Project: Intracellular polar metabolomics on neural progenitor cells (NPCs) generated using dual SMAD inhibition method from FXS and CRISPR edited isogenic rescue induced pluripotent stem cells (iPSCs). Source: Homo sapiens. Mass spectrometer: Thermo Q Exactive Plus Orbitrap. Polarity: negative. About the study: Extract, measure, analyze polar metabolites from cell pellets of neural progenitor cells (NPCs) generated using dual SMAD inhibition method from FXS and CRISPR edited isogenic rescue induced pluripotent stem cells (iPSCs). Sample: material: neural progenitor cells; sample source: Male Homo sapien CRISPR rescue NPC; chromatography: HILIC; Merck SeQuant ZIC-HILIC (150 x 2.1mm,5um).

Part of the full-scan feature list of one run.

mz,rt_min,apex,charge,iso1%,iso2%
94.979,0.20,8.4e6,1,1,-
134.046,0.25,1.1e7,-,-,-
94.979,0.32,8.7e6,-,-,-
161.045,0.32,3.9e6,-,-,-
134.046,0.35,1.1e7,-,-,-
106.040,0.47,1.1e7,-,-,-
94.979,0.52,8.7e6,-,-,-
106.040,0.61,1.4e7,-,-,-
94.979,0.61,8.1e6,-,-,-
131.034,0.61,1.4e6,1,5,-
133.051,0.61,1.1e6,-,-,-
134.046,0.66,1.1e7,-,-,-
125.023,0.66,1.5e6,-,-,-
75.007,0.68,1.0e6,-,-,-
94.979,0.71,8.3e6,-,-,-
94.979,0.88,8.7e6,1,1,-
106.040,0.95,8.7e6,-,-,-
94.979,0.97,8.6e6,-,-,-
75.007,0.97,1.0e6,-,-,-
134.046,1.14,1.0e7,-,-,-
125.023,1.14,1.6e6,-,-,-
106.040,1.17,1.6e7,-,-,-
91.029,1.17,2.1e6,-,-,-
94.979,1.29,8.7e6,-,-,-
94.979,1.36,8.5e6,1,1,-
154.946,1.45,1.6e6,-,-,-
106.040,1.50,8.5e6,-,-,-
94.979,1.53,8.3e6,-,-,-
161.045,1.53,3.7e6,-,-,-
94.979,1.65,8.3e6,1,1,-
75.007,1.65,1.1e6,-,-,-
131.035,1.67,1.0e6,-,-,-
106.040,1.69,1.2e7,-,-,-
773.535,1.77,2.4e6,1,49,16
131.034,1.77,1.1e6,-,-,-
747.520,1.77,1.1e6,-,-,-
421.227,1.79,2.0e6,1,23,4
349.205,1.81,3.2e6,1,21,4
485.283,1.81,2.4e6,1,32,6
885.551,1.81,2.1e6,1,53,-
339.200,1.81,1.8e6,1,22,5
786.530,1.81,1.6e6,1,47,-
887.565,1.81,1.2e6,1,43,18
788.546,1.81,1.1e6,1,47,14
325.184,1.82,6.2e6,1,19,4
265.148,1.82,2.3e6,1,13,5
311.169,1.84,8.2e6,1,19,4
297.153,1.84,3.8e6,1,17,4
283.264,1.86,3.3e7,1,20,2
106.040,1.86,1.1e7,-,-,-
281.249,1.89,3.4e6,1,20,4
255.233,1.89,5.8e7,1,17,1
429.374,1.89,1.2e6,1,30,6
792.541,1.93,1.3e6,1,47,27
846.588,1.93,1.2e6,1,47,23
227.201,1.94,5.8e6,1,15,1
374.245,1.94,1.4e6,1,24,3
820.572,1.96,2.3e6,1,45,13
818.557,1.96,1.2e6,1,49,-
199.170,1.98,2.2e6,1,11,-
205.159,1.98,1.1e6,1,14,-
125.023,2.03,1.5e6,-,-,-
211.133,2.03,1.1e6,1,13,-
107.035,2.05,5.6e6,-,-,-
171.138,2.08,1.5e6,1,11,-
500.279,2.10,1.2e6,1,29,-
157.122,2.12,4.3e6,1,10,-
478.294,2.13,1.2e6,1,25,-
134.046,2.15,1.0e7,-,-,-
143.107,2.19,5.3e6,1,8,-
131.034,2.34,1.2e6,-,-,-
134.046,2.36,1.0e7,-,-,-
129.091,2.36,2.2e6,1,7,-
129.055,2.41,7.2e6,1,8,-
115.075,2.41,2.0e6,1,6,-
112.984,2.41,1.5e6,-,-,-
116.906,2.48,1.9e7,1,1,102
120.900,2.48,7.1e6,1,1,12
162.893,2.48,6.1e6,1,2,34
160.896,2.48,5.9e6,-,-,-
135.044,2.53,4.6e6,1,9,-
106.040,2.57,1.5e7,-,-,-
161.045,2.57,4.1e6,-,-,-
131.035,2.57,1.3e6,-,-,-
134.046,2.67,1.0e7,-,-,-
107.035,2.72,9.2e6,1,5,-
132.056,2.72,4.3e6,-,-,-
109.039,2.72,4.1e6,1,6,-
145.051,2.72,3.4e6,1,8,-
91.029,2.72,2.5e6,1,4,-
134.035,2.72,2.0e6,-,-,-
120.056,2.72,1.9e6,1,6,6
131.035,2.72,1.8e6,1,7,-
121.051,2.72,1.8e6,1,7,-
92.024,2.72,1.7e6,-,-,-
118.040,2.72,1.6e6,1,7,-
454.318,2.72,1.6e6,1,27,5
157.051,2.72,1.6e6,1,9,-
171.067,2.72,1.5e6,1,11,-
148.051,2.72,1.5e6,1,10,-
